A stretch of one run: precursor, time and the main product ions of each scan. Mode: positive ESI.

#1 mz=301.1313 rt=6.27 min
# m/z, abundance [%]
107.0830, 68
174.0890, 100
178.0279, 89
187.0702, 85
247.0808, 60
252.9059, 17
268.1061, 86
293.1699, 55

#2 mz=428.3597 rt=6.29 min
# m/z, abundance [%]
131.0013, 2
151.1496, 2
188.9710, 3
245.2224, 3
285.0760, 2
289.2119, 2
293.2043, 3
309.2282, 3
309.2774, 100
310.2805, 26
329.8842, 2
339.8847, 4
379.3795, 5
399.2520, 2

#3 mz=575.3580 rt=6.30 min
# m/z, abundance [%]
155.1049, 23
187.1071, 26
289.6840, 23
320.8194, 28
352.8657, 23
371.2434, 36
393.2126, 28
455.3438, 34
487.2386, 22
508.2366, 23
571.9388, 25
573.3492, 100
573.4116, 33
573.8508, 26

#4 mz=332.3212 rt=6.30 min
# m/z, abundance [%]
123.0775, 30
240.2633, 100
248.9684, 47
295.9076, 33
297.0300, 39
299.0887, 52
308.9041, 12
314.1602, 25
327.1871, 25

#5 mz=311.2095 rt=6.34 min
# m/z, abundance [%]
110.0701, 60
207.0313, 47
233.8954, 70
237.1108, 60
250.1833, 48
261.0663, 85
268.8993, 51
269.9475, 74
291.9182, 100
292.2237, 50
293.2624, 23
299.9012, 83
300.2061, 22
309.3286, 64

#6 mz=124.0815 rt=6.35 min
# m/z, abundance [%]
103.0095, 70
106.9867, 100

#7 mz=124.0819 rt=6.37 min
# m/z, abundance [%]
96.0433, 100

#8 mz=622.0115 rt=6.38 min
# m/z, abundance [%]
157.1216, 16
166.0856, 16
211.2010, 16
256.1152, 18
289.9344, 25
331.9500, 20
349.9473, 17
404.1976, 17
455.9773, 22
456.8917, 18
478.0006, 28
540.0161, 18
619.3079, 100
620.3254, 45

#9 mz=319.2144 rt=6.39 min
# m/z, abundance [%]
77.0201, 13
135.1254, 65
154.9447, 59
187.0258, 54
221.9135, 65
243.9442, 68
272.2959, 13
289.9869, 38
299.9031, 100
300.9097, 99
307.1148, 57
308.8911, 57
311.9034, 12

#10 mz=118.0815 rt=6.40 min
# m/z, abundance [%]
118.0863, 100

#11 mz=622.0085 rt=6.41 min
# m/z, abundance [%]
133.0862, 56
142.0922, 41
151.1149, 44
203.9621, 46
228.9156, 41
274.9359, 54
345.9796, 41
393.9442, 41
413.9763, 54
427.3590, 43
472.2784, 65
483.1990, 52
539.9997, 100
558.0134, 41

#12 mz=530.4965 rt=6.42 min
# m/z, abundance [%]
146.1086, 65
219.0487, 54
220.1116, 50
229.9195, 50
231.1695, 52
232.1273, 61
311.1458, 49
377.2121, 50
380.2161, 63
388.2767, 71
489.9868, 94
499.3438, 95
507.4942, 100
528.3091, 52

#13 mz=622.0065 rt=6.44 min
# m/z, abundance [%]
133.0852, 84
148.1167, 41
177.1130, 48
227.2023, 80
268.9242, 44
308.2515, 60
455.9905, 46
486.0167, 49
611.9250, 41
619.4245, 100
619.4735, 48
619.9005, 53
620.3804, 46
620.4375, 40

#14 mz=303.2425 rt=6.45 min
# m/z, abundance [%]
95.0812, 28
95.0997, 19
161.0685, 28
177.0157, 17
211.2050, 38
237.0362, 17
247.2292, 26
277.1602, 13
280.0949, 12
285.2426, 100
287.1953, 23
293.1835, 23
301.2066, 23
303.2448, 17

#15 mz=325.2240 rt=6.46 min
# m/z, abundance [%]
117.0864, 50
137.0548, 65
139.9466, 18
167.0235, 100
175.2064, 98
239.0920, 24
254.9972, 19
257.1140, 76
259.1136, 43
267.1588, 98
282.3141, 96
285.2786, 66
292.8909, 84
299.0845, 66

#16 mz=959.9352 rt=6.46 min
# m/z, abundance [%]
111.0806, 81
115.9635, 73
257.1512, 69
281.1387, 65
297.1679, 64
340.2907, 65
387.2386, 69
647.3320, 77
657.2554, 73
746.6891, 72
789.9374, 98
825.5410, 73
918.4037, 66
957.5323, 100

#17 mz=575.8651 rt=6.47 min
# m/z, abundance [%]
117.1011, 72
218.0956, 93
219.2125, 70
265.1677, 76
265.2161, 68
315.6669, 76
331.1749, 82
345.1340, 76
541.1533, 77
550.4031, 72
555.4390, 100
567.8680, 70
573.3619, 84
573.7654, 70

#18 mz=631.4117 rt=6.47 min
# m/z, abundance [%]
167.1013, 28
211.2055, 33
310.6653, 34
325.2606, 32
385.2381, 34
389.0031, 33
398.8703, 28
441.1424, 31
447.3483, 28
464.7611, 39
498.3079, 34
596.2283, 28
617.4274, 51
631.4127, 100

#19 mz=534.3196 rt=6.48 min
# m/z, abundance [%]
89.0547, 26
133.0822, 26
173.0927, 24
186.1155, 24
189.0467, 26
233.1220, 32
276.8647, 25
287.9167, 31
447.2343, 24
449.1016, 33
516.4992, 26
531.3710, 100
531.8755, 33
532.3649, 48

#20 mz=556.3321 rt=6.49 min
# m/z, abundance [%]
89.0588, 20
133.0844, 20
183.1732, 13
213.2226, 13
227.1999, 100
243.0842, 13
273.2151, 14
320.7203, 18
362.0451, 14
377.3941, 13
381.1559, 15
399.1970, 11
430.2160, 14
553.8886, 20

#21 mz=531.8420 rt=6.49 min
# m/z, abundance [%]
133.0849, 100
153.0842, 28
161.0932, 28
170.1998, 29
286.1431, 31
332.8299, 28
341.2337, 41
413.2766, 45
423.2472, 30
464.4815, 32
488.8097, 30
498.5324, 29
508.7430, 36
529.3621, 32

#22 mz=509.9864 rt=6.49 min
# m/z, abundance [%]
89.0561, 61
95.0545, 25
133.0836, 58
177.1135, 35
204.1219, 26
212.1515, 25
239.1447, 27
283.0974, 24
380.1272, 27
404.7711, 24
498.4866, 43
501.3231, 23
507.5016, 100
507.9987, 28

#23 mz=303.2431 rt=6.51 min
# m/z, abundance [%]
81.0718, 9
83.0820, 14
95.0843, 11
109.1000, 9
123.1157, 13
211.1752, 13
211.2055, 55
229.2120, 14
246.0441, 9
247.2262, 11
285.2438, 100
286.2465, 9
286.3259, 7
301.1748, 24

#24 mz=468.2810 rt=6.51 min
# m/z, abundance [%]
83.0490, 38
107.0683, 44
112.1175, 44
188.1082, 38
217.1044, 42
221.2248, 40
258.2685, 38
344.8557, 38
410.8669, 44
413.8415, 46
425.1451, 43
465.2910, 100
465.7910, 62
466.2958, 44

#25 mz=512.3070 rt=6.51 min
# m/z, abundance [%]
103.0758, 38
107.0524, 23
118.0943, 16
134.0910, 15
177.1146, 23
214.2381, 17
221.1345, 20
227.1987, 100
451.4921, 21
460.4931, 15
480.4948, 18
507.4941, 66
507.9906, 30
509.4966, 17

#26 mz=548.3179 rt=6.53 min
# m/z, abundance [%]
81.0699, 21
165.0807, 26
184.0732, 21
227.1996, 100
232.1399, 34
234.1234, 21
344.1494, 21
387.1883, 19
431.0212, 23
444.2372, 19
529.3884, 24
545.3284, 38
545.3618, 75
546.3616, 36

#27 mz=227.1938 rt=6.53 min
# m/z, abundance [%]
91.0559, 14
97.0645, 20
97.0972, 21
111.0754, 22
121.1004, 19
125.1300, 13
139.1090, 14
153.1271, 13
157.0967, 18
167.1425, 33
191.1806, 52
207.9512, 14
209.1910, 100
209.9408, 23

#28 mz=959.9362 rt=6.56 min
# m/z, abundance [%]
209.1171, 39
371.0187, 37
410.2583, 55
426.1580, 40
545.2914, 34
562.7625, 35
602.8782, 36
644.8097, 45
684.3691, 35
785.6871, 35
825.4744, 39
912.5399, 37
957.5733, 100
958.0029, 53

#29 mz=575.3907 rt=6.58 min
# m/z, abundance [%]
107.0965, 46
171.1020, 43
209.0065, 42
211.1345, 31
244.1251, 41
284.2599, 33
364.7054, 53
366.1478, 31
379.0444, 42
524.4014, 45
539.9759, 40
572.4581, 100
573.4040, 53
573.4583, 79

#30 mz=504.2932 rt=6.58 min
# m/z, abundance [%]
185.1248, 41
227.1981, 70
229.2058, 59
283.1959, 35
293.2027, 33
294.9998, 32
302.1879, 44
328.8460, 37
354.8015, 33
411.9573, 29
456.8236, 30
501.3276, 100
501.8172, 30
502.3180, 51

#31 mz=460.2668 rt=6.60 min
# m/z, abundance [%]
183.1919, 5
189.0369, 5
207.0565, 6
227.1994, 100
228.2003, 36
261.8549, 5
269.2346, 5
279.1861, 6
315.1641, 5
366.3274, 6
433.1895, 6
436.2471, 5
457.7787, 10
458.2755, 9

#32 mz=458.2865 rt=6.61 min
# m/z, abundance [%]
93.0674, 8
109.1016, 9
133.0871, 10
183.1335, 9
225.1073, 7
227.2019, 100
227.2511, 8
228.2071, 10
279.1752, 8
352.8925, 10
360.8762, 8
433.1899, 17
434.1906, 10
449.2977, 8

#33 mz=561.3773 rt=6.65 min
# m/z, abundance [%]
113.0330, 41
130.0453, 44
168.9756, 37
189.0436, 38
224.1703, 36
263.1683, 39
283.2631, 47
305.3673, 57
399.2488, 41
478.3344, 38
502.3675, 41
542.3214, 40
559.3589, 100
559.3936, 45

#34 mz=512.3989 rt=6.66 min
# m/z, abundance [%]
129.1183, 46
160.1139, 56
220.1034, 53
262.2060, 53
317.1577, 50
320.8721, 57
340.6748, 48
385.2115, 66
425.2647, 52
495.3902, 77
497.3046, 55
498.4921, 53
507.5166, 100
507.9919, 47

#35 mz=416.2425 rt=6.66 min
# m/z, abundance [%]
227.2013, 71
228.2197, 83
238.0741, 72
252.2651, 76
283.0908, 80
315.2552, 72
378.1858, 71
381.8777, 89
390.3511, 71
397.1785, 69
397.2111, 65
400.9253, 96
413.7494, 100
414.1920, 66

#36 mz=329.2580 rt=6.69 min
# m/z, abundance [%]
103.0389, 15
112.0907, 11
113.0274, 15
121.1017, 21
123.1108, 14
135.1138, 25
137.1321, 24
181.1575, 11
219.2071, 62
237.2201, 100
238.2172, 18
255.2268, 25
293.0750, 11
311.2552, 52

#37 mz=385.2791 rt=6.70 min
# m/z, abundance [%]
99.0793, 46
133.0863, 55
179.1047, 48
183.0314, 41
200.0298, 36
205.1203, 38
227.2045, 66
251.1626, 77
345.1893, 36
359.2431, 28
365.2440, 47
366.4035, 47
368.8739, 100
383.6687, 62

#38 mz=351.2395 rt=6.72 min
# m/z, abundance [%]
95.0963, 81
99.0641, 100
147.0611, 18
168.0670, 65
248.9408, 26
277.1159, 41
331.1852, 92
332.9658, 65
341.2483, 86
342.1958, 79
349.7054, 26

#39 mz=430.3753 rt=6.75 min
# m/z, abundance [%]
144.1018, 12
189.0429, 8
211.1426, 9
217.0913, 11
283.0201, 9
294.1776, 9
296.1187, 12
311.2920, 100
312.2975, 18
314.3148, 9
399.2719, 11
402.1474, 8
415.1791, 22
428.3784, 21

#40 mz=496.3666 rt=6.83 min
# m/z, abundance [%]
103.0733, 2
183.1717, 3
227.1991, 100
228.2021, 8
229.2062, 2
479.3581, 3

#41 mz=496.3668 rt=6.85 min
# m/z, abundance [%]
147.1036, 5
227.1986, 100
228.2018, 12
297.3333, 2
479.3581, 5

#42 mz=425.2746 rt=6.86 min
# m/z, abundance [%]
81.0695, 92
167.0045, 88
167.0475, 90
182.9500, 52
208.0729, 88
233.2248, 73
247.2108, 72
324.3153, 62
329.8914, 72
347.2524, 71
353.2215, 100
355.1693, 55
423.2595, 96
423.3033, 92

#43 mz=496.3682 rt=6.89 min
# m/z, abundance [%]
97.0635, 66
128.0613, 76
177.0617, 86
189.1597, 63
227.1974, 100
290.2415, 83
306.2061, 61
307.2232, 71
314.8374, 99
360.8350, 61
383.2476, 79
417.2130, 71
479.4029, 69
488.7597, 79

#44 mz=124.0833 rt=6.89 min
# m/z, abundance [%]
123.0854, 21
124.0345, 8
124.0853, 100
124.4072, 4

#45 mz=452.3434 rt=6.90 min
# m/z, abundance [%]
83.0484, 3
147.1005, 2
171.0710, 2
189.0917, 3
227.1989, 100
228.2027, 12
238.1958, 2
257.2589, 3
293.2481, 2
297.1723, 2
298.6951, 3
323.1856, 4
347.6809, 3
435.3346, 6

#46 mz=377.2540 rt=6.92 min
# m/z, abundance [%]
121.1126, 84
135.0802, 80
207.0310, 77
227.1241, 100
247.0855, 93
261.0983, 62
263.0800, 90
266.2577, 73
283.2211, 41
292.8111, 63
298.9262, 49
319.2135, 61
341.2339, 83
351.2375, 62

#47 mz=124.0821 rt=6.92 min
# m/z, abundance [%]
107.0617, 100

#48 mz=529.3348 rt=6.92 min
# m/z, abundance [%]
135.1168, 26
283.2760, 28
319.1876, 26
325.2668, 30
331.1497, 27
335.2266, 26
410.8207, 25
432.9518, 31
447.2844, 27
451.9891, 26
467.3463, 28
507.5035, 36
513.4861, 39
527.3837, 100

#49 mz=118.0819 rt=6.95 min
# m/z, abundance [%]
82.0163, 20
118.0857, 100

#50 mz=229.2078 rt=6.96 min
# m/z, abundance [%]
83.0816, 28
103.0750, 100
107.0834, 38
110.1022, 18
122.0681, 27
131.1069, 21
149.1331, 29
168.1112, 38
210.9231, 38
211.2040, 39

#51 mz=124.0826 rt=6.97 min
# m/z, abundance [%]
123.0537, 28
124.0855, 100

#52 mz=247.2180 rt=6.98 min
# m/z, abundance [%]
107.0716, 7
125.0951, 9
163.1429, 6
171.1134, 6
203.1378, 6
212.1434, 11
221.1470, 13
227.1147, 7
229.2145, 100
229.9924, 10
230.2168, 18
244.1118, 7

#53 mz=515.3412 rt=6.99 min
# m/z, abundance [%]
206.1234, 36
251.1577, 48
285.1733, 93
303.1811, 83
305.2186, 78
306.2145, 49
321.1971, 34
357.0717, 44
382.8278, 33
397.2697, 39
418.2776, 39
429.3011, 63
499.3785, 34
513.3539, 100

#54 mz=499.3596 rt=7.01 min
# m/z, abundance [%]
174.9893, 24
237.0727, 21
239.2067, 16
321.1491, 25
363.1603, 17
397.4872, 19
402.9090, 16
415.1713, 18
430.8394, 16
441.7520, 23
443.2981, 18
492.3347, 16
497.2864, 18
497.3507, 100

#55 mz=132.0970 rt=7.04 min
# m/z, abundance [%]
86.0945, 98
86.1059, 86
113.9597, 63
113.9997, 100

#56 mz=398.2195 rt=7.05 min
# m/z, abundance [%]
109.1003, 9
149.0227, 100
150.0335, 10
166.1207, 8
224.0676, 8
225.1018, 8
233.1162, 11
234.1155, 17
240.1064, 24
241.1093, 11
266.0809, 22
269.1057, 8
296.1329, 14
396.3708, 11

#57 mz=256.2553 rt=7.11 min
# m/z, abundance [%]
80.9460, 28
85.1028, 19
107.0791, 19
111.1208, 28
125.0961, 24
126.1378, 31
139.1096, 20
163.1420, 19
181.1529, 29
209.1168, 25
219.2088, 37
237.2187, 100
237.2610, 31
238.2261, 31

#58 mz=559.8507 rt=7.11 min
# m/z, abundance [%]
219.1214, 13
227.1405, 14
255.2327, 100
256.2393, 13
265.0989, 14
283.2616, 23
311.2929, 19
399.2413, 12
484.1780, 14
484.2285, 12
506.8184, 12
556.8578, 12
557.3725, 16
558.2865, 14

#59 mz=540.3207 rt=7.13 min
# m/z, abundance [%]
95.0303, 12
103.0739, 18
133.0883, 10
255.2326, 100
311.1881, 12
377.2152, 14
383.2443, 12
457.3501, 30
458.3589, 15
495.2708, 11
507.5149, 11
537.3349, 18
537.8514, 19
538.3768, 27

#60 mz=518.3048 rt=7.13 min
# m/z, abundance [%]
109.0997, 4
147.1012, 5
206.9966, 4
255.2325, 100
256.2362, 20
257.2364, 8
281.1981, 6
315.2250, 4
329.8273, 4
436.3582, 6
515.2642, 5
515.3710, 8
515.8130, 6
516.2666, 9

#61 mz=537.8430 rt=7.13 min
# m/z, abundance [%]
113.0909, 6
149.0944, 6
183.1736, 6
255.2310, 100
256.2331, 13
273.1857, 6
313.2239, 10
390.8521, 8
395.2217, 6
400.8168, 7
426.2288, 6
457.3506, 51
481.3152, 7
537.8351, 9

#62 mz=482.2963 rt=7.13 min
# m/z, abundance [%]
89.0574, 40
103.0736, 33
177.1129, 44
209.2107, 32
210.1178, 27
239.1466, 30
250.0653, 28
255.2363, 100
256.2367, 62
283.1773, 35
368.8810, 48
369.1607, 31
438.8638, 29
461.9958, 27

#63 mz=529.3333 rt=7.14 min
# m/z, abundance [%]
103.0755, 56
155.1113, 44
159.1192, 30
184.0352, 29
193.1159, 39
255.2305, 100
388.2515, 45
480.1007, 35
499.0329, 44
507.5027, 32
513.6133, 29
526.8320, 35
527.3278, 73
527.3843, 37

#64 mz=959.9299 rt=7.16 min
# m/z, abundance [%]
255.2304, 100
281.1392, 16
301.0882, 14
323.1126, 13
387.2166, 13
394.0267, 15
433.2572, 14
455.3460, 14
553.2684, 14
587.4022, 14
722.4218, 14
841.3812, 13
900.8414, 17
957.6064, 16

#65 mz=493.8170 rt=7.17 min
# m/z, abundance [%]
103.0768, 11
177.1093, 8
211.2067, 14
219.1223, 7
241.2105, 11
255.2342, 100
256.2354, 35
257.2311, 9
333.1928, 12
355.9748, 7
413.3226, 12
445.2159, 7
457.3745, 12
479.3898, 8

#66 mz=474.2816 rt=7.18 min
# m/z, abundance [%]
103.0725, 10
199.0936, 9
211.2074, 26
221.1024, 10
255.2323, 100
256.2358, 37
257.1368, 8
366.2023, 8
375.3501, 8
389.1891, 10
461.3041, 10
471.2784, 12
471.8100, 11
472.3104, 17

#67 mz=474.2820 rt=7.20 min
# m/z, abundance [%]
103.0765, 9
159.1160, 8
174.1347, 9
181.0796, 10
203.1872, 10
209.1905, 8
232.1471, 9
255.2300, 100
256.2343, 20
359.7468, 11
387.2467, 9
434.2986, 10
455.3160, 11
461.2885, 10

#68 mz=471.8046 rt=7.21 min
# m/z, abundance [%]
95.0814, 24
179.0160, 12
190.9380, 10
200.1552, 21
211.2092, 15
220.9727, 11
255.2298, 100
261.2310, 20
301.0980, 14
308.1940, 13
327.1970, 14
331.2162, 18
342.1753, 11
391.3408, 12

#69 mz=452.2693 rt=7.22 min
# m/z, abundance [%]
127.1454, 14
159.0650, 14
171.1160, 13
209.0774, 11
211.2062, 15
216.0237, 11
224.1231, 9
255.2309, 100
256.2384, 14
277.0963, 14
291.0194, 18
340.3187, 9
411.1086, 10
449.7691, 10

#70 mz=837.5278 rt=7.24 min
# m/z, abundance [%]
147.0997, 24
255.2309, 77
256.2358, 42
609.3412, 55
610.3615, 30
833.6015, 79
834.6019, 100
835.5358, 20
835.6180, 25

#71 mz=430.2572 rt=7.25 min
# m/z, abundance [%]
191.1449, 54
197.2218, 45
211.0970, 49
211.2116, 76
215.1253, 48
217.1617, 58
246.1039, 78
309.2708, 49
313.1595, 48
317.1996, 47
322.3933, 72
413.3212, 100
414.8223, 44
428.3340, 68

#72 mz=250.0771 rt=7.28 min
# m/z, abundance [%]
150.0358, 2
153.0151, 10
176.0588, 18
176.9875, 14
181.0662, 7
182.0697, 8
192.0495, 9
204.0845, 22
205.0881, 3
232.0749, 100
233.0769, 33

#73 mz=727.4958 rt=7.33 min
# m/z, abundance [%]
131.0690, 55
147.1064, 72
163.0743, 54
251.0748, 50
255.2329, 100
256.2327, 61
285.1263, 57
311.2930, 86
427.2875, 50
437.8516, 53
566.7853, 66
633.4641, 80
716.9914, 50
725.4298, 57

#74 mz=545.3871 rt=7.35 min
# m/z, abundance [%]
121.0958, 87
211.1018, 75
221.1912, 100
263.1941, 67
317.2048, 79
384.0372, 80
393.2107, 85
396.7530, 71
434.8415, 68
469.8113, 81
483.3753, 73
499.2601, 100
502.3171, 89
543.4314, 86

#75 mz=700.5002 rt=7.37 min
# m/z, abundance [%]
93.0717, 20
177.1114, 17
207.0527, 21
225.1601, 17
255.2293, 100
256.2346, 18
311.2938, 28
347.2280, 16
434.8292, 19
471.3376, 24
520.4002, 18
551.4133, 19
564.7544, 16
697.4591, 19

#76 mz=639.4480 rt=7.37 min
# m/z, abundance [%]
103.0735, 5
117.0892, 3
165.1089, 3
201.1487, 4
255.2331, 100
256.2351, 13
257.2298, 3
257.2444, 4
311.3040, 4
317.1789, 4
438.1817, 4
520.7798, 4
584.9009, 3
637.4281, 3

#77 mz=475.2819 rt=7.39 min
# m/z, abundance [%]
171.0285, 16
251.0480, 78
293.2147, 17
307.1101, 43
308.1094, 19
327.1591, 17
363.1703, 100
364.1693, 23
365.1759, 19
419.2355, 34
420.2382, 48
465.8592, 15
473.3233, 21
473.7798, 17

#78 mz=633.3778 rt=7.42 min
# m/z, abundance [%]
133.0844, 19
171.0609, 21
203.1327, 20
266.1526, 29
279.1592, 21
353.2262, 18
445.2846, 25
451.3395, 18
492.3074, 21
587.1956, 28
598.8785, 19
631.3674, 23
631.4081, 19
633.3842, 100

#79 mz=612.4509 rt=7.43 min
# m/z, abundance [%]
145.0991, 13
187.1287, 8
246.2263, 8
255.2308, 100
256.2347, 17
276.2069, 10
293.1241, 14
311.2919, 21
317.1682, 9
376.2273, 8
381.1922, 9
516.8124, 9
528.4615, 8
610.3397, 10

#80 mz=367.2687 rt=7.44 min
# m/z, abundance [%]
129.0555, 92
140.1402, 100
167.0460, 38
175.9944, 68
191.0443, 40
210.0179, 82
336.6991, 76
337.0783, 31
337.2046, 47
343.1764, 61
343.2179, 54
345.1769, 58
365.1411, 51
365.3117, 48

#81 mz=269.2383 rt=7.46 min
# m/z, abundance [%]
91.0590, 30
97.0601, 22
123.1125, 35
163.1411, 50
178.1620, 31
182.1608, 42
214.1887, 47
233.2213, 52
234.2261, 19
251.2358, 100
261.7055, 10

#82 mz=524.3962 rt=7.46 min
# m/z, abundance [%]
103.0749, 5
147.0978, 4
167.1061, 5
181.0412, 3
201.1154, 3
225.0453, 3
255.2310, 100
256.2335, 28
298.1995, 3
498.4851, 3
500.4789, 3
507.3881, 3
521.3614, 3
522.6311, 3

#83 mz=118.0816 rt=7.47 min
# m/z, abundance [%]
118.0871, 100

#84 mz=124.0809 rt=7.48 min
# m/z, abundance [%]
123.1281, 14
124.0874, 100

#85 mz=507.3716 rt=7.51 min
# m/z, abundance [%]
131.0474, 20
161.1292, 19
163.1524, 22
203.0519, 18
255.2335, 100
256.2327, 36
263.2387, 21
269.2816, 16
305.0898, 18
327.9872, 22
331.1736, 15
334.2328, 22
440.8657, 21
487.1686, 19

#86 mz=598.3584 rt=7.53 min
# m/z, abundance [%]
95.0869, 44
117.0917, 26
133.0879, 24
162.9056, 29
225.0940, 27
243.1650, 23
249.9587, 24
271.8921, 23
311.2937, 100
312.2988, 42
331.1827, 26
465.6734, 29
537.3036, 24
596.3784, 27

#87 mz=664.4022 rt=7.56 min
# m/z, abundance [%]
109.0958, 31
233.1562, 27
275.1998, 24
283.2711, 33
311.2950, 38
571.3394, 25
572.7079, 28
653.9241, 27
656.4012, 26
661.4232, 24
661.4856, 76
661.9323, 24
662.4918, 77
664.4108, 100

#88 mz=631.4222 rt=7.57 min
# m/z, abundance [%]
171.0105, 26
229.1375, 32
233.1435, 28
311.2917, 32
349.2557, 29
411.3784, 26
426.3771, 28
442.8121, 27
473.0981, 28
473.2175, 27
628.4067, 100
628.9066, 94
629.4172, 83
629.8985, 69

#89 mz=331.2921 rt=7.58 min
# m/z, abundance [%]
96.0155, 60
227.1393, 100
270.3023, 71
277.8712, 60
291.1566, 96
295.2809, 86
313.1990, 42
313.2347, 58
313.2966, 63
314.2926, 29
329.0246, 51

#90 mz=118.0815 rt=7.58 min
# m/z, abundance [%]
107.7800, 5
118.0845, 100

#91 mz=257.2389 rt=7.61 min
# m/z, abundance [%]
81.0694, 16
85.0985, 17
101.0587, 16
103.0757, 100
117.0905, 15
135.1172, 19
145.1177, 23
157.1179, 16
163.1315, 32
171.1379, 21
174.1572, 18
192.1745, 29
195.1587, 17
205.1854, 16

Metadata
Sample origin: Homo sapiens
Mass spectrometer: maXis
Study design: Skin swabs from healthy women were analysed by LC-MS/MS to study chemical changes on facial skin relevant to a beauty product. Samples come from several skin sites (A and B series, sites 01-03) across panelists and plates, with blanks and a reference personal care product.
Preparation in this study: Skin swabbed with moist swab (50% ethanol), extracted in ethanol-water 1:1, internal standards sulfadimethoxine and sulfachloropyridazine; reverse phase C18, ESI positive, maXis QTOF.
Run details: clinical group: healthy; material: facial skin swab; method: C18 reverse phase, ESI positive, maXis; extract: ethanol-water 1:1
Study: Shiseido skin samples
Tags: skin, beauty products
MassIVE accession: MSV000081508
